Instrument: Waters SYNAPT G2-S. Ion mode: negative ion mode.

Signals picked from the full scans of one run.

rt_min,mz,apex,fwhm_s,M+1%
13.31,849.520,3.2e2,6,-
13.31,323.333,2.3e2,5,-
13.33,149.994,8.2e2,5,-
13.33,248.972,7.8e2,4,-
13.33,980.882,6.7e2,4,54
13.33,776.584,4.1e2,8,-
13.33,670.455,3.2e2,6,-
13.33,510.284,2.6e2,16,-
13.33,940.579,2.1e2,6,-
13.34,788.622,3.9e2,6,-
13.34,735.505,3.3e2,7,-
13.36,552.462,1.0e3,8,-
13.36,676.493,7.4e2,7,-
13.36,830.504,6.3e2,11,-
13.39,468.321,1.5e3,10,-
13.39,618.471,1.5e3,8,-
13.39,693.469,1.3e3,13,-
13.39,96.960,1.3e3,4,-
13.39,741.521,1.3e3,11,-
13.39,673.479,1.2e3,10,-
13.39,661.436,9.6e2,15,-
13.39,759.514,9.5e2,7,-
13.39,838.545,8.4e2,14,-
13.39,765.506,8.3e2,10,-
13.39,691.508,7.9e2,7,-
13.39,640.423,7.2e2,5,-
13.39,761.537,6.2e2,16,-
13.39,743.536,5.4e2,19,-
13.39,795.509,4.8e2,18,-
13.41,839.433,1.5e3,5,-
13.41,481.333,1.4e3,6,-
13.41,725.507,1.4e3,7,-
13.41,793.394,1.3e3,5,-
13.41,842.462,1.3e3,5,-
13.41,778.398,1.3e3,8,-
13.41,761.528,1.3e3,10,-
13.41,762.532,1.2e3,7,-
13.41,760.511,1.2e3,9,-
13.41,789.527,1.1e3,11,-
13.41,815.497,1.0e3,11,-
13.41,777.447,9.7e2,8,-
13.41,817.506,8.8e2,7,-
13.41,776.415,8.0e2,6,-
13.41,813.544,7.9e2,12,-
13.41,784.512,7.6e2,8,-
13.41,772.513,7.5e2,7,-
13.41,764.547,7.5e2,11,-
13.41,762.508,6.6e2,10,-
13.41,772.582,6.6e2,11,-
13.41,576.474,5.0e2,11,-
13.41,748.380,4.6e2,11,-
13.41,729.506,4.4e2,10,-
13.42,576.202,1.5e3,4,-
13.42,552.202,1.2e3,4,-
13.42,481.256,9.0e2,6,-
13.42,100.926,8.3e2,8,-
13.42,808.534,6.5e2,15,-
13.44,343.995,1.4e3,3,-
13.44,539.299,1.4e3,8,32
13.44,553.313,1.2e3,8,-
13.44,439.246,1.1e3,4,-
13.44,566.343,1.1e3,9,-
13.44,525.283,1.1e3,6,51
13.44,770.566,9.4e2,6,62
13.44,856.497,8.7e2,5,-
13.44,873.545,8.0e2,5,-
13.44,638.274,8.0e2,5,-
13.44,618.208,7.6e2,5,-
13.44,876.435,6.4e2,4,-
13.44,931.612,6.3e2,5,-
13.44,933.530,5.5e2,6,-
13.44,822.514,5.1e2,10,-
13.44,705.470,4.8e2,8,-
13.46,502.291,1.4e3,10,-
13.46,832.506,1.4e3,8,-
13.46,899.564,1.3e3,5,55
13.46,648.459,1.3e3,11,-
13.46,506.324,1.2e3,10,-
13.46,554.309,1.2e3,5,-
13.46,528.307,1.2e3,7,-
13.46,847.531,1.1e3,6,63
13.46,807.505,1.0e3,6,-
13.46,869.553,9.8e2,6,-
13.46,943.503,9.0e2,4,-
13.46,450.262,8.4e2,5,-
13.46,663.505,8.1e2,9,-
13.46,831.499,7.8e2,6,-
13.46,600.315,7.4e2,8,-
13.46,828.573,6.2e2,5,-
13.46,931.519,6.1e2,10,-
13.46,694.472,5.8e2,8,-
13.46,778.563,5.7e2,11,-
13.46,303.232,5.6e2,7,-
13.46,536.253,5.2e2,6,-
13.46,468.274,5.2e2,5,-
13.46,901.502,5.0e2,6,-
13.46,924.641,4.9e2,7,-
13.46,802.564,4.0e2,6,-
13.46,177.903,4.0e2,6,-
13.47,890.688,1.3e3,5,-
